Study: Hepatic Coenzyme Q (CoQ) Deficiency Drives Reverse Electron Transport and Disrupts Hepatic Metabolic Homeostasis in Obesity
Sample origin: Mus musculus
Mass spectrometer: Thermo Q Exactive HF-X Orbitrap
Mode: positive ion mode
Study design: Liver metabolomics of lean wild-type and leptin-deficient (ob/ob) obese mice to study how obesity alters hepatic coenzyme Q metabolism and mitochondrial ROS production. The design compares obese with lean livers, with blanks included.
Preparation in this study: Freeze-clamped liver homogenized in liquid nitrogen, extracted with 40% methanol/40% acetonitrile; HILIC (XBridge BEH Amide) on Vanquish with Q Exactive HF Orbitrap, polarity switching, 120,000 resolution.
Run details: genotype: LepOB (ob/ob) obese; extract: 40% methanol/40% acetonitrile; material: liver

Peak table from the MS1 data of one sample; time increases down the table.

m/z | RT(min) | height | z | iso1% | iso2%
294.000 | 12.08 | 1.8e4 | - | - | -
302.206 | 12.11 | 1.8e4 | - | - | -
207.149 | 12.15 | 1.6e4 | - | - | -
241.156 | 12.25 | 1.7e4 | - | - | -
308.886 | 12.27 | 2.3e4 | - | - | -
196.181 | 12.30 | 1.5e4 | - | - | -
179.035 | 12.32 | 2.6e4 | - | - | -
174.082 | 12.34 | 6.7e4 | - | - | -
279.686 | 12.37 | 3.0e4 | 2 | 41 | -
221.139 | 12.37 | 2.0e4 | - | - | -
147.113 | 12.37 | 1.6e4 | - | - | -
251.056 | 12.41 | 2.2e4 | - | - | -
129.053 | 12.44 | 4.8e4 | - | - | -
189.074 | 12.44 | 3.6e4 | - | - | -
146.165 | 12.44 | 2.3e4 | - | - | -
213.153 | 12.44 | 2.0e4 | - | - | -
393.210 | 12.44 | 1.8e4 | - | - | -
195.173 | 12.44 | 1.7e4 | - | - | -
181.974 | 12.44 | 1.6e4 | - | - | -
272.018 | 12.46 | 1.0e5 | - | - | -
144.063 | 12.46 | 2.5e4 | - | - | -
211.192 | 12.46 | 1.8e4 | - | - | -
402.921 | 12.46 | 1.7e4 | - | - | -
501.199 | 12.46 | 1.5e4 | - | - | -
326.935 | 12.49 | 3.5e4 | - | - | -
200.997 | 12.51 | 4.0e4 | - | - | -
274.013 | 12.51 | 3.9e4 | - | - | -
257.100 | 12.51 | 3.1e4 | - | - | -
350.897 | 12.51 | 3.1e4 | - | - | -
175.986 | 12.53 | 2.1e4 | - | - | -
112.087 | 12.56 | 2.3e4 | - | - | -
173.104 | 12.56 | 1.8e4 | - | - | -
484.277 | 12.58 | 4.1e4 | - | - | -
368.946 | 12.58 | 2.1e4 | - | - | -
241.050 | 12.58 | 1.9e4 | - | - | -
144.951 | 12.60 | 3.1e4 | - | - | -
362.929 | 12.60 | 2.6e4 | - | - | -
218.896 | 12.60 | 1.5e4 | - | - | -
199.001 | 12.63 | 9.3e4 | - | - | -
209.102 | 12.63 | 1.7e4 | - | - | -
